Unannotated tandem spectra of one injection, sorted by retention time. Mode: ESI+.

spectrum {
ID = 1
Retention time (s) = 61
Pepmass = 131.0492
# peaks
77.0404 | 3; 81.0316 | 2; 84.0404 | 3; 84.9593 | 6; 85.0650 | 3;
86.0953 | 20; 95.0467 | 6; 103.0246 | 3; 103.0536 | 100; 104.0602 | 2;
114.0898 | 3; 120.9509 | 2; 131.0491 | 26
}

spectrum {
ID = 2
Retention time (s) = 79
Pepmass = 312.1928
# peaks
105.0327 | 42; 129.1040 | 8; 149.0599 | 100; 169.1365 | 15; 197.1291 | 11;
198.1237 | 7; 199.1088 | 15; 213.1252 | 28; 214.1299 | 13; 215.1467 | 7;
283.0269 | 6; 292.1200 | 7; 310.1331 | 11; 312.1960 | 15
}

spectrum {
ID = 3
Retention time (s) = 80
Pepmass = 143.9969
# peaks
84.9588 | 100; 86.0978 | 20; 97.0227 | 11; 97.0661 | 7; 102.0896 | 13;
102.9697 | 8; 104.9736 | 9; 118.0680 | 11; 125.0944 | 6; 125.9875 | 20;
127.0725 | 9; 128.9296 | 8; 128.9820 | 10; 133.0543 | 9
}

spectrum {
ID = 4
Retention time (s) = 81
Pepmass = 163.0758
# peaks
84.9590 | 55; 95.0856 | 7; 102.9712 | 10; 103.0494 | 6; 105.0336 | 100;
112.9905 | 6; 137.0481 | 6; 142.0426 | 7; 145.0179 | 11; 145.9328 | 8;
146.9965 | 7; 149.0708 | 6; 152.9991 | 7; 163.0772 | 74
}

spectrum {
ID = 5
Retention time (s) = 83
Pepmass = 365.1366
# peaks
96.0429 | 10; 114.0567 | 11; 126.0577 | 11; 128.0606 | 12; 150.0563 | 10;
197.0535 | 11; 202.0526 | 10; 221.0968 | 11; 233.0370 | 10; 253.0232 | 10;
275.0844 | 15; 309.1382 | 13; 345.1694 | 15; 365.1358 | 100
}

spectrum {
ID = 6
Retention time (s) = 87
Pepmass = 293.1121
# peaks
84.9639 | 12; 102.0552 | 14; 116.9866 | 11; 118.0551 | 12; 153.0890 | 15;
187.0780 | 12; 197.0099 | 16; 208.9122 | 14; 215.0103 | 13; 230.1361 | 12;
237.1627 | 13; 256.1202 | 11; 277.1456 | 14; 293.1117 | 100
}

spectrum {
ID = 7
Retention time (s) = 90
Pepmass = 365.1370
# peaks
83.0478 | 12; 118.0856 | 10; 120.0817 | 10; 136.0709 | 16; 198.0899 | 12;
200.0474 | 12; 202.0379 | 12; 217.0634 | 18; 242.9824 | 12; 268.9516 | 12;
283.1350 | 11; 309.1443 | 16; 363.1899 | 11; 365.1364 | 100
}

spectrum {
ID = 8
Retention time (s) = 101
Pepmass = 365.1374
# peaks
114.0599 | 9; 116.0712 | 10; 126.9536 | 8; 134.0920 | 8; 195.1100 | 11;
222.0417 | 8; 233.0518 | 9; 251.0336 | 9; 269.1616 | 9; 283.0697 | 10;
291.0558 | 11; 329.1739 | 13; 334.0492 | 9; 365.1423 | 100
}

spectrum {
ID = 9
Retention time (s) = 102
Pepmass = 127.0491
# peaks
80.0504 | 4; 81.0467 | 3; 83.0486 | 9; 84.0456 | 4; 84.9592 | 30;
86.9624 | 3; 99.0053 | 3; 101.0586 | 6; 109.0297 | 19; 109.0668 | 3;
110.0247 | 8; 113.0844 | 3; 120.9817 | 5; 127.0492 | 100
}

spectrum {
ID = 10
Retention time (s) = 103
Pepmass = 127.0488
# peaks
80.9940 | 4; 81.0590 | 5; 82.0643 | 6; 84.0425 | 15; 84.9593 | 40;
99.0801 | 3; 100.0749 | 3; 105.0374 | 5; 109.0302 | 24; 110.0206 | 12;
110.0448 | 4; 110.9734 | 4; 111.0411 | 7; 127.0496 | 100
}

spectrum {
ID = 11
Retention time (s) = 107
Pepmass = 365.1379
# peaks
81.0322 | 7; 121.0709 | 9; 137.0450 | 7; 166.1262 | 11; 170.0655 | 9;
212.0709 | 9; 227.0199 | 8; 234.0860 | 7; 243.0988 | 19; 250.9094 | 8;
281.1573 | 8; 309.1458 | 12; 355.3966 | 8; 365.1380 | 100
}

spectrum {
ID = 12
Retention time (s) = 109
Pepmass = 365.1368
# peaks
86.0337 | 10; 86.0980 | 9; 112.9891 | 13; 116.0716 | 12; 135.0902 | 10;
168.0707 | 7; 176.0898 | 7; 181.9942 | 8; 215.1470 | 8; 219.0805 | 7;
311.1599 | 9; 312.9995 | 9; 340.0005 | 9; 365.1363 | 100
}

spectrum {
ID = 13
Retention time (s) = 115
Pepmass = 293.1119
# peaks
84.9584 | 10; 89.9121 | 11; 114.0576 | 16; 120.0802 | 10; 125.0593 | 11;
140.0198 | 11; 162.9709 | 14; 171.0099 | 13; 174.1389 | 13; 180.9498 | 11;
222.9800 | 11; 244.1751 | 11; 248.9921 | 13; 293.1100 | 100
}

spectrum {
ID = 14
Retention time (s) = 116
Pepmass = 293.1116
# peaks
95.0850 | 8; 102.0539 | 11; 146.9773 | 8; 156.0683 | 10; 160.9923 | 9;
161.1342 | 7; 175.0663 | 7; 184.0058 | 7; 186.0078 | 7; 215.0504 | 7;
233.0809 | 10; 235.0901 | 8; 247.0616 | 9; 293.1104 | 100
}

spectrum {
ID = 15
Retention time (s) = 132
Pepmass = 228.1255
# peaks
79.9072 | 4; 84.9588 | 6; 86.0950 | 5; 95.0835 | 4; 105.0336 | 29;
116.0385 | 5; 141.9599 | 6; 149.0603 | 100; 150.0629 | 13; 156.9966 | 4;
173.1295 | 4; 195.0892 | 5; 209.0995 | 5; 212.1118 | 7
}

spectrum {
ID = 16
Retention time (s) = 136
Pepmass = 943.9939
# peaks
163.0601 | 11; 204.0831 | 5; 238.9491 | 6; 343.9653 | 9; 454.9052 | 7;
457.9514 | 8; 462.0844 | 9; 564.3526 | 8; 609.0957 | 7; 663.6819 | 7;
682.9698 | 7; 685.8677 | 8; 769.4974 | 10; 943.9883 | 100
}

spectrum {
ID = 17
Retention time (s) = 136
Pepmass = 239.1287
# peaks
105.0330 | 100; 119.0715 | 15; 129.1018 | 15; 135.1163 | 11; 149.0151 | 13;
151.0788 | 13; 163.0766 | 98; 164.0600 | 15; 191.9679 | 12; 199.0662 | 14;
214.9271 | 13; 218.0678 | 17; 219.9348 | 13; 224.1766 | 15
}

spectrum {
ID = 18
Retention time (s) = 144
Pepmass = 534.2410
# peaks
116.0721 | 6; 120.0660 | 7; 143.0838 | 6; 161.0944 | 7; 199.1084 | 10;
227.1002 | 15; 228.1072 | 6; 245.1141 | 11; 312.1889 | 5; 313.1946 | 6;
318.1667 | 7; 328.1519 | 9; 346.1647 | 100; 347.1698 | 15
}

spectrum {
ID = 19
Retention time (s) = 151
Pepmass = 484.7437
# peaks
116.0694 | 8; 126.0547 | 5; 131.0822 | 24; 136.0774 | 8; 159.0764 | 16;
173.0935 | 33; 185.0930 | 5; 213.0850 | 5; 241.1301 | 7; 396.6998 | 7;
405.7107 | 100; 406.2099 | 40; 406.7127 | 6; 441.7278 | 4
}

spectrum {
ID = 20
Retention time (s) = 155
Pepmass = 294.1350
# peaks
84.0788 | 30; 85.0299 | 26; 86.0962 | 100; 87.0314 | 33; 105.0717 | 31;
120.0807 | 38; 121.0625 | 22; 130.0628 | 26; 132.0805 | 66; 145.0732 | 55;
178.0356 | 29; 180.0885 | 53; 248.1287 | 68; 276.1247 | 99
}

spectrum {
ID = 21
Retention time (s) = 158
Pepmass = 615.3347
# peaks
138.0542 | 5; 171.1497 | 13; 199.1083 | 17; 199.1456 | 11; 201.0872 | 8;
204.0886 | 5; 213.1265 | 6; 227.1054 | 11; 300.1935 | 6; 316.1517 | 100;
317.1544 | 16; 417.1991 | 27; 597.3304 | 6; 615.3311 | 18
}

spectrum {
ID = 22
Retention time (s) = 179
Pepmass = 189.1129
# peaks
81.0686 | 8; 83.0852 | 28; 97.1009 | 54; 98.1044 | 7; 107.0835 | 18;
111.0803 | 6; 125.0959 | 100; 134.0948 | 4; 135.0852 | 4; 143.1118 | 5;
153.0521 | 4; 153.0916 | 15; 171.1017 | 38; 189.1146 | 97
}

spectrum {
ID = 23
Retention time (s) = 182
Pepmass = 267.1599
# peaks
84.0803 | 59; 85.0251 | 75; 93.0665 | 48; 111.0807 | 50; 122.0538 | 70;
145.1028 | 59; 149.0948 | 91; 169.1265 | 58; 191.1069 | 84; 204.0776 | 51;
222.1843 | 100; 240.0864 | 54; 249.1485 | 76; 265.1401 | 50
}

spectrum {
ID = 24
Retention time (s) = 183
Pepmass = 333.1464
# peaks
105.0330 | 16; 121.0663 | 5; 149.0601 | 100; 150.0640 | 11; 197.0741 | 4;
198.0754 | 5; 226.0750 | 6; 241.0985 | 13; 255.1137 | 7; 283.1089 | 43;
284.1119 | 7; 301.1202 | 28; 331.2089 | 13; 333.1414 | 5
}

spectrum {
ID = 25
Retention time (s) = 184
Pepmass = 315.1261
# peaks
85.0273 | 5; 105.0331 | 26; 109.1037 | 5; 121.0639 | 7; 149.0599 | 100;
150.0627 | 5; 156.0779 | 5; 212.0947 | 7; 227.1168 | 9; 255.1126 | 6;
269.1293 | 6; 287.1414 | 14; 293.1853 | 10; 297.1222 | 7
}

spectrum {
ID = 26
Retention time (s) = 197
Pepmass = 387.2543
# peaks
79.0553 | 53; 128.1073 | 92; 131.0849 | 58; 133.1015 | 64; 145.1004 | 62;
183.1066 | 59; 241.1941 | 74; 269.1913 | 67; 351.2306 | 72; 352.2422 | 56;
353.2524 | 69; 369.2401 | 85; 371.2612 | 64; 387.2517 | 100
}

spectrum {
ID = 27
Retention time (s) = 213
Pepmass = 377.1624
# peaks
105.0335 | 7; 149.0619 | 3; 160.9917 | 9; 163.0775 | 2; 179.0022 | 13;
197.0124 | 10; 197.0831 | 10; 206.0889 | 8; 215.0240 | 8; 258.1019 | 100;
259.1043 | 5; 277.0762 | 3; 295.0897 | 4
}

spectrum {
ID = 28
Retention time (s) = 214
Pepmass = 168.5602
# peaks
84.9597 | 11; 105.0323 | 100; 106.0371 | 5; 109.0628 | 10; 115.0055 | 11;
119.0020 | 9; 124.0960 | 7; 151.0268 | 11; 157.0529 | 24; 166.0543 | 10
}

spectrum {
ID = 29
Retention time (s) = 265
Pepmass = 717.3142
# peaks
197.1058 | 3; 211.0885 | 3; 212.1318 | 4; 224.1001 | 3; 225.1038 | 10;
226.1120 | 4; 240.1255 | 5; 271.1458 | 4; 279.1722 | 3; 299.1404 | 100;
300.1434 | 15; 431.1854 | 13; 432.1809 | 3; 585.2756 | 2
}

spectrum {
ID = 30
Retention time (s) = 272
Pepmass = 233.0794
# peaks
83.0836 | 10; 115.0561 | 10; 131.0857 | 10; 147.1185 | 9; 153.0931 | 7;
158.1228 | 5; 160.1129 | 9; 163.0300 | 8; 197.0109 | 10; 218.1461 | 18;
233.0788 | 100
}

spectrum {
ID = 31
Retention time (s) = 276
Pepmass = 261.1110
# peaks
79.0534 | 5; 81.0715 | 10; 83.0845 | 5; 107.0830 | 6; 131.0899 | 6;
168.9765 | 7; 174.1238 | 6; 175.1190 | 6; 209.1537 | 5; 211.0204 | 5;
220.9750 | 7; 221.1622 | 6; 230.0565 | 5; 261.1122 | 100
}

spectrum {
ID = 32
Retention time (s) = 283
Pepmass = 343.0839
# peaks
77.0385 | 8; 105.0336 | 100; 106.0369 | 14; 149.0608 | 53; 150.0629 | 7;
152.9853 | 3; 163.0739 | 7; 238.9984 | 3; 265.0164 | 7; 267.0177 | 5;
283.0279 | 24; 284.0313 | 6; 285.0302 | 7; 287.0222 | 3
}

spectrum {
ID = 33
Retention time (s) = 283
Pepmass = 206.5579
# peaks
81.0303 | 10; 85.0672 | 6; 105.0334 | 100; 106.0365 | 9; 107.0938 | 5;
142.0750 | 6; 150.1310 | 6; 151.1095 | 5; 160.9948 | 14; 179.0063 | 19;
182.9790 | 5; 195.9466 | 7; 197.0111 | 15; 198.0101 | 5
}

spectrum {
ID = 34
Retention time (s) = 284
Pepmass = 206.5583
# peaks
81.0346 | 8; 82.0350 | 3; 105.0334 | 100; 106.0362 | 6; 118.9614 | 4;
147.9861 | 4; 149.1164 | 3; 160.9937 | 6; 161.0592 | 3; 178.9989 | 4;
189.1682 | 3; 195.0367 | 3; 197.0129 | 14; 204.0575 | 5
}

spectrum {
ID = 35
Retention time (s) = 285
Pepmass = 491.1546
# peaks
85.0285 | 8; 96.0862 | 3; 105.0326 | 20; 106.0365 | 5; 149.0607 | 23;
160.9912 | 14; 179.0019 | 10; 191.1031 | 4; 197.0121 | 13; 215.0260 | 7;
250.0501 | 3; 334.0984 | 100; 335.1029 | 18; 489.3287 | 3
}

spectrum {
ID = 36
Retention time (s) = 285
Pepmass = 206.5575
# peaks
83.0833 | 7; 102.9688 | 9; 105.0330 | 100; 117.0013 | 9; 135.1253 | 9;
136.9908 | 7; 148.9933 | 10; 161.9970 | 10; 179.0034 | 13; 180.0045 | 10;
188.0832 | 11; 195.0457 | 10; 197.0204 | 9; 198.0204 | 11
}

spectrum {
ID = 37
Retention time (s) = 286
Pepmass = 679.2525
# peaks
147.1160 | 4; 149.0622 | 5; 163.0797 | 5; 164.0702 | 5; 197.0097 | 5;
221.1155 | 5; 248.2122 | 5; 337.1074 | 55; 338.1096 | 11; 365.1370 | 100;
366.1398 | 25; 501.3613 | 13; 619.2307 | 10; 620.2205 | 8
}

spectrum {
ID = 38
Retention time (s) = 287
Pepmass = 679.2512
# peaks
105.0320 | 8; 164.0741 | 6; 267.0553 | 6; 285.0720 | 7; 337.1052 | 56;
365.1379 | 100; 366.1389 | 34; 367.1496 | 7; 381.3380 | 5; 469.0461 | 5;
501.3428 | 6; 619.2281 | 12; 620.2283 | 11; 621.2389 | 5
}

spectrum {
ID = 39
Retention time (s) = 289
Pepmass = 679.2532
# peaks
105.0357 | 8; 149.0615 | 10; 197.0134 | 10; 263.2372 | 6; 337.1056 | 62;
337.2707 | 4; 338.1015 | 8; 365.0581 | 5; 365.1404 | 100; 366.1413 | 20;
366.2231 | 5; 367.2568 | 4; 389.0825 | 5; 501.3528 | 5
}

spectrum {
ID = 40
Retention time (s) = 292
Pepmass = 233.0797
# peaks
89.9527 | 12; 105.0339 | 32; 131.0378 | 15; 145.0752 | 12; 147.0317 | 11;
152.9341 | 7; 160.9956 | 19; 179.1255 | 12; 180.0098 | 14; 197.1153 | 12;
211.0147 | 31; 211.0722 | 8; 215.0049 | 13; 233.0770 | 100
}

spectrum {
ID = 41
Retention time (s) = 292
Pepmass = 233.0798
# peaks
86.0747 | 8; 89.0584 | 7; 95.0833 | 9; 109.1089 | 10; 146.0614 | 8;
148.0826 | 7; 151.9418 | 10; 170.0966 | 10; 170.9503 | 7; 204.9046 | 6;
217.2004 | 9; 224.0700 | 7; 224.9582 | 10; 233.0810 | 100
}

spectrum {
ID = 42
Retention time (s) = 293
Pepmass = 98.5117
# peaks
87.0031 | 99; 96.0104 | 100; 96.5099 | 87; 96.5286 | 62
}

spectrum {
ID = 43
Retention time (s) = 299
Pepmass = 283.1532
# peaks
95.0822 | 9; 135.1156 | 19; 149.0122 | 7; 176.0200 | 9; 178.8338 | 21;
193.0156 | 11; 197.0079 | 12; 205.0342 | 10; 219.0974 | 8; 243.1091 | 19;
245.2265 | 10; 249.1911 | 7; 252.2693 | 8; 283.1541 | 100
}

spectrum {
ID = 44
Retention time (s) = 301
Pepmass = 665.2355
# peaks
102.0673 | 3; 133.0844 | 7; 139.0745 | 3; 188.1058 | 4; 221.1378 | 2;
337.1054 | 78; 338.1076 | 21; 351.1221 | 100; 352.1259 | 23; 353.1264 | 2
}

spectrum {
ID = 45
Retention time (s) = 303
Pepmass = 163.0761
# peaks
77.0364 | 3; 102.9683 | 4; 105.0346 | 33; 106.0373 | 6; 119.0477 | 9;
121.9556 | 4; 127.9752 | 4; 134.9688 | 4; 143.0029 | 3; 145.1036 | 3;
152.0041 | 3; 152.9889 | 5; 157.0291 | 4; 163.0774 | 100
}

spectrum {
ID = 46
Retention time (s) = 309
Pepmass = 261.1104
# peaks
83.0887 | 9; 84.9587 | 11; 91.0526 | 7; 95.0835 | 10; 103.0369 | 8;
125.0961 | 8; 134.0685 | 10; 165.1646 | 14; 183.1708 | 14; 189.0963 | 11;
222.1232 | 8; 231.0880 | 8; 243.1889 | 8; 261.1122 | 100
}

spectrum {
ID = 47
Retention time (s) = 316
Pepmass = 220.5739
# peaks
82.9590 | 6; 105.0337 | 100; 106.0364 | 6; 110.9499 | 5; 160.9902 | 11;
161.0940 | 6; 175.2170 | 6; 184.0034 | 6; 184.0840 | 6; 194.9729 | 11;
197.0148 | 24; 200.9840 | 6; 209.0623 | 8; 215.0233 | 49
}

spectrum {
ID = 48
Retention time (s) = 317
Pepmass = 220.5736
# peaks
81.0340 | 20; 96.8967 | 13; 105.0331 | 100; 122.0556 | 13; 133.1057 | 11;
149.0958 | 12; 157.0014 | 11; 160.9942 | 19; 161.9945 | 15; 166.0591 | 14;
177.0271 | 14; 209.0688 | 12; 212.9871 | 15; 218.0684 | 16
}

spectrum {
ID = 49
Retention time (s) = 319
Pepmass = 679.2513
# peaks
117.0946 | 9; 126.0209 | 8; 149.0639 | 10; 177.1145 | 6; 311.1937 | 6;
321.1825 | 7; 337.1042 | 100; 338.1111 | 37; 365.1379 | 88; 366.1386 | 21;
381.1956 | 8; 625.1068 | 6; 676.4041 | 17; 676.8982 | 22
}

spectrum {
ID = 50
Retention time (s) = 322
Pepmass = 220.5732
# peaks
81.0311 | 5; 105.0332 | 100; 106.0390 | 7; 118.0756 | 5; 147.9854 | 10;
160.9937 | 10; 161.1007 | 14; 163.0777 | 6; 179.0015 | 23; 184.0034 | 9;
197.0126 | 23; 200.9835 | 9; 209.0602 | 5; 215.0186 | 16
}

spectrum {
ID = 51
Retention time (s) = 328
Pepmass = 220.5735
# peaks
77.0378 | 9; 81.0338 | 4; 105.0333 | 100; 106.0356 | 14; 117.0027 | 4;
134.9921 | 4; 160.9922 | 10; 163.0769 | 27; 194.9786 | 4; 197.0132 | 11;
203.1437 | 5; 209.0634 | 7; 211.0627 | 6; 215.0237 | 14
}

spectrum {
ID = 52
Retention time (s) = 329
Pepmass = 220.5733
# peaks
77.0363 | 4; 100.9906 | 5; 105.0337 | 100; 106.0366 | 12; 147.9834 | 4;
163.0784 | 17; 165.9911 | 8; 179.0023 | 29; 181.9640 | 4; 197.0126 | 25;
198.0151 | 4; 209.0356 | 4; 215.0227 | 31; 217.0754 | 8
}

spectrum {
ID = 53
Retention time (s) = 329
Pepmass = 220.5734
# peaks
77.0391 | 8; 81.0335 | 16; 105.0333 | 100; 106.0369 | 15; 160.9905 | 17;
161.9934 | 5; 163.0750 | 18; 178.9997 | 15; 183.9778 | 5; 197.0121 | 34;
198.0212 | 4; 209.0660 | 9; 215.0220 | 23; 218.0667 | 5
}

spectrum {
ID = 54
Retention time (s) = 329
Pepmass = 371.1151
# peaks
99.0815 | 2; 105.0331 | 100; 106.0369 | 23; 163.0770 | 68; 164.0800 | 14;
191.0051 | 2; 209.1323 | 2; 293.0408 | 5; 311.0508 | 3; 337.0252 | 2;
341.0348 | 8; 343.0245 | 3; 357.0487 | 2
}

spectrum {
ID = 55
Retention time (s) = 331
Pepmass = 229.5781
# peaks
105.0332 | 100; 147.9816 | 5; 149.0620 | 8; 157.0529 | 7; 160.9934 | 24;
165.9942 | 5; 178.9997 | 13; 183.0356 | 7; 186.9978 | 5; 193.1218 | 5;
197.0130 | 22; 202.0140 | 5; 209.0606 | 13; 215.0254 | 51
}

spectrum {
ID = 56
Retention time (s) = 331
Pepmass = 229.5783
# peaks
105.0328 | 100; 112.9916 | 12; 152.1124 | 16; 160.9827 | 14; 169.1069 | 17;
178.8180 | 12; 179.0003 | 18; 184.0112 | 13; 193.0372 | 14; 195.1465 | 11;
197.0133 | 66; 209.0972 | 15; 211.9276 | 14; 215.0227 | 63
}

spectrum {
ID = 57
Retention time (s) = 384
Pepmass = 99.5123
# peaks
78.9993 | 38; 81.0689 | 17; 88.0041 | 52; 89.0035 | 18; 97.0100 | 100;
97.9542 | 9; 98.0075 | 58
}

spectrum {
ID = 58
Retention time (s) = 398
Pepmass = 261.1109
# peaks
85.0652 | 9; 86.0650 | 11; 115.9627 | 7; 120.0840 | 8; 133.1003 | 10;
145.8978 | 9; 149.1351 | 8; 159.1215 | 14; 161.1320 | 8; 173.0030 | 8;
194.1288 | 10; 204.0587 | 8; 238.9894 | 10; 261.1129 | 100
}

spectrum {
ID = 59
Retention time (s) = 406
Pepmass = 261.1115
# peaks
81.0708 | 96; 97.0662 | 67; 116.9708 | 96; 143.9991 | 76; 155.1079 | 76;
160.9499 | 76; 173.9817 | 64; 194.0102 | 64; 199.8731 | 71; 215.8902 | 91;
218.9678 | 89; 221.0915 | 82; 243.8919 | 71; 259.0896 | 100
}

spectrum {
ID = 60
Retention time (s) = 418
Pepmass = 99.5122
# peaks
88.0045 | 54; 88.0233 | 11; 97.0100 | 100; 98.0097 | 24
}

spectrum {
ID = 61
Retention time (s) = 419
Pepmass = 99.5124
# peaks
78.9979 | 12; 88.0032 | 45; 89.0015 | 13; 92.9454 | 6; 97.0097 | 100;
98.0063 | 12
}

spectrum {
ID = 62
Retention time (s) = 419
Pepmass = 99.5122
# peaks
78.9972 | 20; 80.9408 | 22; 84.9452 | 15; 88.0043 | 100; 89.0011 | 20;
94.0903 | 19; 97.0081 | 93; 98.0083 | 41
}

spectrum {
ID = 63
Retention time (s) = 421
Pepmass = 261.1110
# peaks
105.0692 | 12; 118.0113 | 13; 160.9541 | 8; 172.9876 | 11; 182.9742 | 9;
190.0985 | 12; 190.9956 | 10; 199.9931 | 11; 201.0089 | 10; 205.8759 | 11;
216.0894 | 12; 229.0842 | 11; 256.8843 | 11; 261.1128 | 100
}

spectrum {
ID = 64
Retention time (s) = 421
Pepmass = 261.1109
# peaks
82.0655 | 6; 83.0099 | 8; 186.9990 | 7; 223.8739 | 6; 237.8942 | 4;
245.2291 | 8; 251.9110 | 8; 254.8678 | 8; 261.1140 | 100
}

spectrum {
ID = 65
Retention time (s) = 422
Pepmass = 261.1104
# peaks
94.9441 | 12; 132.0887 | 11; 139.0676 | 11; 156.9993 | 13; 194.0204 | 11;
205.0098 | 9; 219.1787 | 12; 220.9944 | 9; 231.9021 | 10; 235.9024 | 14;
251.9088 | 11; 254.8388 | 10; 254.9030 | 12; 261.1143 | 100
}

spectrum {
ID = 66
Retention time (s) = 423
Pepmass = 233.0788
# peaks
81.0709 | 13; 91.0534 | 13; 92.0648 | 12; 118.9610 | 13; 120.0905 | 15;
121.8425 | 6; 132.9931 | 7; 144.0033 | 18; 164.9894 | 13; 230.9919 | 19;
233.0817 | 100
}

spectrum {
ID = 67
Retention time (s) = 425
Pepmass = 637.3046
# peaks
83.0500 | 8; 141.0712 | 8; 147.1152 | 14; 148.1200 | 10; 163.0204 | 8;
227.0465 | 13; 260.9951 | 9; 325.1990 | 8; 337.0282 | 39; 393.0848 | 34;
525.1801 | 10; 581.2441 | 59; 582.2484 | 24; 637.3073 | 100
}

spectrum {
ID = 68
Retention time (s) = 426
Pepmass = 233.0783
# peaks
107.0886 | 11; 113.9614 | 8; 115.9648 | 9; 119.9586 | 11; 120.9475 | 10;
134.0950 | 8; 136.9724 | 8; 150.0756 | 13; 151.9282 | 8; 163.9706 | 11;
175.9852 | 11; 191.0956 | 9; 202.9880 | 10; 233.0814 | 100
}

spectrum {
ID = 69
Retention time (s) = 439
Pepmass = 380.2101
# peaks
131.0014 | 51; 140.9917 | 30; 142.9990 | 70; 153.0224 | 28; 170.9963 | 29;
174.9914 | 44; 185.0118 | 51; 189.0070 | 69; 203.0231 | 37; 337.1695 | 37;
339.1810 | 100; 341.1848 | 34; 357.1952 | 96; 359.1933 | 29
}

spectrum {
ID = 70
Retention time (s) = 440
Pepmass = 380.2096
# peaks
131.0005 | 46; 140.9856 | 41; 143.0012 | 40; 170.9972 | 60; 174.9905 | 69;
185.0108 | 43; 189.0081 | 46; 199.0270 | 59; 203.0227 | 50; 241.0762 | 40;
337.1686 | 54; 339.1832 | 100; 341.1872 | 44; 357.2014 | 81
}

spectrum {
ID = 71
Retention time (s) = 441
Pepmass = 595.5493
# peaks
83.0866 | 11; 84.0934 | 12; 95.0166 | 14; 106.0219 | 15; 107.0884 | 13;
117.0719 | 12; 121.1023 | 22; 133.0850 | 11; 256.9940 | 11; 262.2564 | 14;
265.1436 | 11; 334.0987 | 11; 557.3942 | 12; 595.5488 | 100
}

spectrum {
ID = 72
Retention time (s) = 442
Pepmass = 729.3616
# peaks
81.0790 | 7; 120.0800 | 5; 278.9336 | 6; 320.2032 | 6; 337.1056 | 100;
337.1815 | 5; 338.1082 | 12; 353.0728 | 7; 393.1439 | 5; 415.2462 | 91;
416.2542 | 36; 430.2618 | 7; 448.2609 | 7; 662.4639 | 6
}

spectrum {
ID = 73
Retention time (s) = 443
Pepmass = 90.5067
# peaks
78.9984 | 42; 88.0033 | 100
}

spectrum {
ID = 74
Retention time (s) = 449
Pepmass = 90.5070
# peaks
83.9927 | 20; 87.0091 | 17; 88.0049 | 100
}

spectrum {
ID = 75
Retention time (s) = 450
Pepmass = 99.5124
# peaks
78.9984 | 11; 88.0037 | 100; 88.0671 | 3; 89.0004 | 6; 97.0107 | 97;
98.0070 | 16
}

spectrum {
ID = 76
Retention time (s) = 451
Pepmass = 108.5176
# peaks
81.0450 | 22; 84.9950 | 22; 88.0024 | 36; 91.9880 | 25; 92.9269 | 12;
97.0110 | 100; 97.0666 | 19; 98.0084 | 55; 106.0148 | 74; 107.0121 | 16
}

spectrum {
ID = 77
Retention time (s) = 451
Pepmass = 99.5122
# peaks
78.9969 | 21; 88.0044 | 45; 89.0027 | 28; 92.9482 | 5; 97.0091 | 100
}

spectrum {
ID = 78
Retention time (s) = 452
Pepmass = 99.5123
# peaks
78.9990 | 8; 88.0047 | 42; 88.9986 | 4; 97.0098 | 100; 98.0068 | 36
}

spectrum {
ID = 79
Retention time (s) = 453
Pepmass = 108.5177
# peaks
78.9964 | 50; 88.0039 | 78; 89.0031 | 45; 93.0034 | 45; 96.0135 | 39;
97.0102 | 100; 98.0080 | 34; 101.0128 | 32; 106.0146 | 63
}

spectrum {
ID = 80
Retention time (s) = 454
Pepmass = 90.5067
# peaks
78.9990 | 27; 88.0041 | 100; 88.5051 | 60; 88.5257 | 39; 89.0013 | 30
}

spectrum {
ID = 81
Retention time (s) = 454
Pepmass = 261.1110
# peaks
81.0703 | 20; 93.0643 | 16; 117.9472 | 15; 137.0973 | 15; 147.0895 | 30;
189.0316 | 18; 192.8646 | 15; 202.8691 | 15; 231.8752 | 19; 232.8895 | 14;
233.9013 | 20; 243.8914 | 16; 249.8572 | 20; 261.1108 | 100
}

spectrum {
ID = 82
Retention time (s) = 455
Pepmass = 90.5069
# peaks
78.9975 | 39; 85.9933 | 16; 88.0046 | 100; 88.0215 | 14; 89.0007 | 4
}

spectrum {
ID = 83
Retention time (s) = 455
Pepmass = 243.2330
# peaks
85.0990 | 9; 97.0682 | 9; 98.1105 | 10; 101.0972 | 5; 103.0737 | 36;
106.0390 | 10; 115.9611 | 7; 117.0886 | 10; 117.9356 | 5; 123.1220 | 6;
202.8984 | 7; 204.8735 | 7; 238.8781 | 12; 243.2339 | 100
}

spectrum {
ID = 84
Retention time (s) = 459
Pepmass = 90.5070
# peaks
79.9983 | 42; 83.9386 | 49; 84.9447 | 50; 88.0018 | 100; 89.0022 | 45
}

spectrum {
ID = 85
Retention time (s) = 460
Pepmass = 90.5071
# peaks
88.0040 | 100
}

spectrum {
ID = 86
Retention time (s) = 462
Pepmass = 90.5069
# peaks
78.9979 | 25; 84.9442 | 15; 88.0049 | 100
}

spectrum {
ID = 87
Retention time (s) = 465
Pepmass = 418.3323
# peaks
95.0849 | 4; 103.0543 | 14; 120.0819 | 100; 121.0850 | 16; 127.0393 | 4;
131.0481 | 4; 155.9957 | 4; 180.1031 | 91; 180.9697 | 4; 181.1059 | 17;
195.1699 | 4; 261.9030 | 6; 284.9036 | 4; 397.7792 | 4
}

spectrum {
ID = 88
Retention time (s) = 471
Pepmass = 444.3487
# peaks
103.0550 | 3; 120.0808 | 100; 121.0655 | 3; 121.0844 | 10; 131.0512 | 3;
175.1536 | 3; 180.1032 | 66; 181.1069 | 5; 265.2541 | 5; 444.3484 | 2
}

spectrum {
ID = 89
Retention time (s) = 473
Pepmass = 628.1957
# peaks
207.0321 | 58; 223.0656 | 97; 225.0447 | 70; 227.0209 | 25; 285.0115 | 37;
299.0631 | 59; 300.0623 | 37; 355.0710 | 100; 356.0750 | 38; 357.0687 | 40;
371.1061 | 89; 372.1028 | 60; 373.0953 | 36; 429.0945 | 31
}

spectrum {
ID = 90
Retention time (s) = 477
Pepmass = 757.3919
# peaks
109.1016 | 5; 141.0667 | 6; 163.8345 | 6; 249.1590 | 5; 264.2751 | 7;
337.1075 | 96; 338.1060 | 21; 370.2574 | 6; 410.3952 | 6; 443.2777 | 100;
444.2858 | 26; 445.2844 | 6; 753.4903 | 5; 753.9557 | 6
}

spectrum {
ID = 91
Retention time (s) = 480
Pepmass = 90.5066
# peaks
78.9983 | 20; 88.0053 | 100
}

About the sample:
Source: Homo sapiens
Instrument: maXis
Extract: ethanol extraction
Recent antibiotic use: <1 month
Clinical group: rotavirus vaccine non-responder
Material: stool
Dataset: CMI - UVA Fecal Metabolomics 10.11.2018
Accession: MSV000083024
